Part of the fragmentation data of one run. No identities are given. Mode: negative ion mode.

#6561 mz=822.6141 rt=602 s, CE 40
	[61.9871,999]
	[691.3721,51]
	[245.8445,48]
	[177.0316,46]
	[529.2435,39]
	[136.0277,38]

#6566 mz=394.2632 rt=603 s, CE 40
	[61.9872,999]
	[59.0126,191]
	[301.8081,154]
	[312.1691,140]
	[301.7703,135]
	[87.0932,130]

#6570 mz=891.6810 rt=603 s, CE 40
	[699.5619,999]
	[741.6045,757]
	[301.7887,581]
	[831.6600,505]
	[651.6638,344]
	[95.0584,340]
	[156.9070,317]
	[333.9171,303]

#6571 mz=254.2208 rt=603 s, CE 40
	[254.2207,999]
	[117.8465,78]
	[72.4292,75]
	[92.2867,72]
	[111.4323,71]
	[113.8165,70]
	[51.3825,68]
	[84.7614,65]
	[58.6366,64]
	[193.5004,64]
	[111.7961,63]
	[83.1479,62]

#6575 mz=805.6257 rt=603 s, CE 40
	[627.5189,999]
	[759.6177,425]
	[301.7871,249]
	[538.3792,247]
	[397.9890,242]
	[544.9829,230]
	[163.0914,218]
	[236.8928,209]
	[59.9427,206]

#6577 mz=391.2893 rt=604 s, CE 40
	[59.0125,999]

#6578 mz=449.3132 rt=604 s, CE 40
	[301.7910,999]
	[185.1282,421]
	[79.9859,381]
	[263.8776,365]
	[81.9374,360]

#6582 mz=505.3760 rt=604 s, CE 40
	[59.0126,999]
	[301.7921,120]
	[445.3560,81]

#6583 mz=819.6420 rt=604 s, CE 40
	[627.5225,999]
	[759.6216,489]
	[609.5118,141]
	[301.8034,129]
	[705.5463,113]
	[184.1138,89]
	[372.3568,87]
	[116.8511,81]

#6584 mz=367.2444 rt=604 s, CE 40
	[185.4137,999]
	[160.4796,965]
	[67.0375,959]
	[77.3296,922]
	[99.9275,830]

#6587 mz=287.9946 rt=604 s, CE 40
	[59.0126,999]
	[126.7576,54]
	[61.9874,54]
	[66.2407,53]
	[64.0776,50]
	[95.2530,50]
	[66.8184,49]
	[53.5465,47]

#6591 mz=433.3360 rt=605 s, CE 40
	[59.0126,999]
	[301.7806,124]
	[76.8214,103]
	[134.5744,86]
	[53.0961,82]
	[53.5293,80]
	[407.0102,80]
	[245.5562,77]

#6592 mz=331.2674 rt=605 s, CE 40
	[331.2672,999]
	[313.2570,207]
	[295.2467,204]
	[76.9688,93]
	[301.7837,84]
	[91.9096,64]
	[63.9356,63]
	[60.9196,61]
	[82.8920,59]
	[86.0260,58]

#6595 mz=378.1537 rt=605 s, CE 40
	[61.9869,999]
	[221.1547,571]
	[301.7684,436]
	[301.8082,418]
	[378.1555,392]
	[236.1059,296]
	[293.1776,218]
	[232.0951,215]
	[220.1491,206]
	[265.7698,194]
	[302.0209,188]

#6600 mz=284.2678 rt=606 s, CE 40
	[284.2676,999]
	[61.9872,48]
	[86.8932,41]
	[209.1107,41]
	[152.1367,36]

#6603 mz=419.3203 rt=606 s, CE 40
	[59.0126,999]
	[301.7987,723]
	[152.5455,370]
	[255.2326,318]
	[124.6895,318]
	[72.6201,288]
	[80.7515,279]
	[107.4520,271]
	[53.5563,270]
	[51.5444,264]

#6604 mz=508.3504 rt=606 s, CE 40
	[301.7892,999]
	[61.9872,274]
	[59.0128,125]
	[178.2084,112]
	[148.9216,105]
	[358.7023,100]

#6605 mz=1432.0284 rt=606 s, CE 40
	[1432.0270,999]
	[283.2641,755]
	[255.2326,686]
	[152.9954,668]
	[281.2484,582]
	[701.5132,445]
	[673.4811,384]
	[419.2600,133]
	[391.2264,123]
	[301.7809,116]
	[165.7934,77]
	[147.0874,75]
	[144.0512,69]
	[163.1945,65]

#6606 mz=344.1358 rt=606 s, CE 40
	[301.7813,999]
	[61.9871,840]
	[97.9909,711]
	[202.9350,645]

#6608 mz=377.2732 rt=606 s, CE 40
	[301.7752,999]
	[301.8106,708]
	[61.9871,515]

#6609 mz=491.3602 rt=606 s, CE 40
	[301.7819,999]
	[96.0461,638]
	[148.9484,633]
	[174.6953,599]
	[72.2073,543]

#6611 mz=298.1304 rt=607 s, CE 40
	[184.0428,999]
	[60.9739,340]
	[166.0323,229]
	[182.0272,62]
	[76.9153,57]

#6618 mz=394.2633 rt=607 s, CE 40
	[61.9871,999]
	[301.8040,983]
	[59.0127,293]
	[96.9591,166]
	[301.7632,159]
	[309.1747,148]
	[306.8204,131]
	[259.9141,127]

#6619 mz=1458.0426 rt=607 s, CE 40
	[281.2485,999]
	[1458.0406,969]
	[152.9948,629]
	[283.2639,415]
	[699.5014,304]
	[701.5141,245]
	[417.2417,153]
	[282.2531,77]
	[419.2594,72]
	[301.8002,71]
	[1336.8708,62]
	[355.9964,53]

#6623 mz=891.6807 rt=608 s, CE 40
	[301.7975,999]
	[699.5629,856]
	[741.6090,764]
	[831.6547,391]
	[308.0503,216]
	[186.9369,190]
	[81.9337,181]

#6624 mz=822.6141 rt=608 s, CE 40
	[61.9870,999]
	[301.7983,62]
	[319.9065,45]
	[288.3469,44]
	[502.3690,42]
	[81.1087,40]
	[293.1035,40]

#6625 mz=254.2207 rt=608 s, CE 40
	[254.2207,999]
	[250.1021,72]
	[60.0318,59]
	[130.9204,57]

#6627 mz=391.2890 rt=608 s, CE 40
	[59.0126,999]

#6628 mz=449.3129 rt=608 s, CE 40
	[301.7988,999]
	[181.0784,553]
	[266.1314,545]
	[53.2897,539]
	[64.5614,539]
	[124.2710,536]
	[125.8230,532]
	[165.5952,529]
	[77.2737,520]
	[60.6108,518]
	[50.6084,517]
	[60.2856,510]

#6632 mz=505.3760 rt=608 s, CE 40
	[59.0125,999]
	[445.3575,76]
	[301.8064,75]

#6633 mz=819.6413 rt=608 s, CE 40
	[627.5200,999]
	[759.6150,411]
	[59.0127,291]
	[301.8033,157]
	[477.0927,92]
	[590.6841,85]
	[347.8688,85]
	[96.9077,85]
	[164.8791,84]

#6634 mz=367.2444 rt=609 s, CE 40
	[301.7919,999]
	[342.7036,602]
	[178.8561,525]
	[127.0973,405]

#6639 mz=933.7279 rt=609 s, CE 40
	[741.6078,999]
	[301.7913,258]
	[873.7032,237]
	[126.0211,170]
	[866.0303,166]
	[290.7496,154]
	[76.0807,153]
	[100.0443,143]

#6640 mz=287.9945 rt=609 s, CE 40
	[59.0126,999]
	[227.9737,89]
	[61.9872,71]
	[158.9383,59]
	[203.9726,59]
	[62.8900,54]
	[116.9267,51]
	[168.0677,48]
	[77.0290,47]
	[76.0181,45]

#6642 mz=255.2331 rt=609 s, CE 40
	[255.2326,999]
	[154.9464,15]

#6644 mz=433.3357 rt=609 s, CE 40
	[59.0126,999]
	[301.8034,144]
	[61.9869,94]
	[91.0690,88]

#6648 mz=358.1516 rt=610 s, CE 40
	[59.0125,999]
	[184.0431,513]
	[301.8094,513]
	[301.7682,333]
	[298.1295,332]
	[166.0332,135]

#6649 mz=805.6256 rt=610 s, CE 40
	[627.5209,999]
	[759.6210,550]
	[301.7852,537]
	[509.6187,333]
	[112.1515,310]
	[560.5156,301]

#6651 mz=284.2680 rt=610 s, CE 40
	[284.2677,999]
	[103.8942,41]
	[163.0156,39]
	[73.1028,36]
	[56.0804,36]
	[124.1610,35]

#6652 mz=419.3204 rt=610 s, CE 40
	[301.7810,999]
	[59.0128,566]
	[337.2356,270]
	[176.9116,254]
	[270.8389,222]
	[215.2070,195]

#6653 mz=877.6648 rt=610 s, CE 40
	[301.7890,999]
	[699.5503,775]
	[741.6164,673]
	[188.0081,531]
	[740.0369,503]
	[514.7407,485]
	[202.1930,440]

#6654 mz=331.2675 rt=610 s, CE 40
	[331.2671,999]
	[313.2579,167]
	[295.2464,140]
	[301.7774,82]
	[76.9689,73]
	[311.0459,52]
	[61.9873,52]
	[110.0372,51]

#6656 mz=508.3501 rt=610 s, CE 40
	[61.9872,999]
	[301.7958,588]
	[59.0126,540]
	[96.0558,244]
	[349.4268,230]

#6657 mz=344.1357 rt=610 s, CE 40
	[301.7987,999]
	[65.4333,719]
	[61.9873,688]
	[182.5258,668]
	[82.5184,667]
	[60.2243,649]
	[62.6037,616]
	[50.3402,584]

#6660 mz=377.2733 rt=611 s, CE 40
	[301.7723,999]
	[55.9993,665]
	[353.7575,521]
	[173.1742,512]
	[205.2542,511]
	[53.0213,452]
	[145.9547,452]
	[69.8822,449]

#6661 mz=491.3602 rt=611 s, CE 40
	[301.7835,999]
	[61.9875,583]
	[489.8499,573]
	[79.9379,562]
	[409.2398,496]
	[80.8934,458]

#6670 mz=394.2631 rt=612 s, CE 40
	[61.9871,999]
	[301.7977,748]
	[312.1732,369]
	[59.0126,239]
	[305.7524,149]
	[229.8602,145]
	[121.0685,143]

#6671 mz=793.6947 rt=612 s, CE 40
	[59.0125,999]
	[301.7878,214]
	[626.0072,145]
	[166.0002,115]
	[83.9855,110]
	[86.0293,108]
	[82.9401,104]
	[82.0267,102]
	[113.0217,99]

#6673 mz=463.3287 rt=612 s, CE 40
	[59.0125,999]
	[301.7920,200]
	[403.3040,57]
	[144.8223,40]
	[373.0284,39]
	[409.7721,38]
	[231.8632,34]

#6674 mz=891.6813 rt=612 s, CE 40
	[301.7924,999]
	[699.5558,935]
	[741.6041,625]
	[831.6595,410]
	[810.2290,196]
	[370.9489,194]
	[224.1363,187]
	[203.1279,176]
	[171.0031,172]

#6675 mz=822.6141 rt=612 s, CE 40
	[61.9871,999]
	[107.8443,56]
	[185.8805,54]
	[156.1446,50]
	[648.4438,48]

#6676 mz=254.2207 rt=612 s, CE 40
	[254.2209,999]
	[107.4623,76]
	[184.0842,71]
	[80.3110,62]
	[177.3375,61]
	[64.2706,60]
	[249.7311,60]
	[107.5583,57]

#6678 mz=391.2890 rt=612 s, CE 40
	[59.0126,999]

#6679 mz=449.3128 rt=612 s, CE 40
	[301.7978,999]
	[299.0035,667]
	[317.6833,594]
	[167.3080,554]
	[51.3831,536]

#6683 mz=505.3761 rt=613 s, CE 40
	[59.0125,999]
	[301.7747,80]
	[445.3559,74]
	[301.8157,34]

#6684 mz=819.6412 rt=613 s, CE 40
	[627.5165,999]
	[759.6151,669]
	[301.7829,281]
	[59.0126,182]

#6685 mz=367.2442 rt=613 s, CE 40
	[301.7753,999]
	[301.8179,511]
	[111.9330,412]
	[306.3574,305]
	[189.2240,288]
	[218.0998,277]
	[236.2425,269]

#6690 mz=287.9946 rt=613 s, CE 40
	[59.0125,999]
	[203.9726,76]
	[158.9383,57]
	[227.9724,56]
	[61.9874,49]
	[74.1004,41]

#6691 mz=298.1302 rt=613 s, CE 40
	[184.0430,999]
	[60.9740,375]
	[166.0325,173]
	[184.0150,118]
	[164.0171,76]
	[69.9454,60]

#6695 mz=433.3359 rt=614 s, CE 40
	[59.0126,999]
	[363.8096,117]
	[150.9519,114]
	[301.8088,100]
	[147.1411,88]

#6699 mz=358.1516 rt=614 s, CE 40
	[59.0125,999]
	[184.0427,647]
	[301.8125,474]
	[301.7705,434]
	[298.1293,366]
	[185.9556,188]
	[201.8616,180]
	[61.9871,178]
	[113.9248,158]

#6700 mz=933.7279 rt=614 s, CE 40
	[741.6120,999]
	[301.7990,380]
	[873.7018,313]
	[482.3891,249]
	[134.8893,220]
	[474.7783,209]

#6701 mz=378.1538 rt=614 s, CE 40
	[61.9871,999]
	[221.1544,477]
	[378.1564,436]
	[236.1054,345]
	[293.1788,297]
	[301.7882,215]
	[220.1483,205]
	[332.6568,181]
	[346.0741,178]

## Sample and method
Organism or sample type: Homo sapiens
MS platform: Thermo Q Exactive HF hybrid Orbitrap
Preparation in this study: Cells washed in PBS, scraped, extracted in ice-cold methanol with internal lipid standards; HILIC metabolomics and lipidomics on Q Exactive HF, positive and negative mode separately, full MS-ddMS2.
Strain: A549
Material: A549 cells
Treatment: mock infection (DMEM only)
Time: 4 days
Title: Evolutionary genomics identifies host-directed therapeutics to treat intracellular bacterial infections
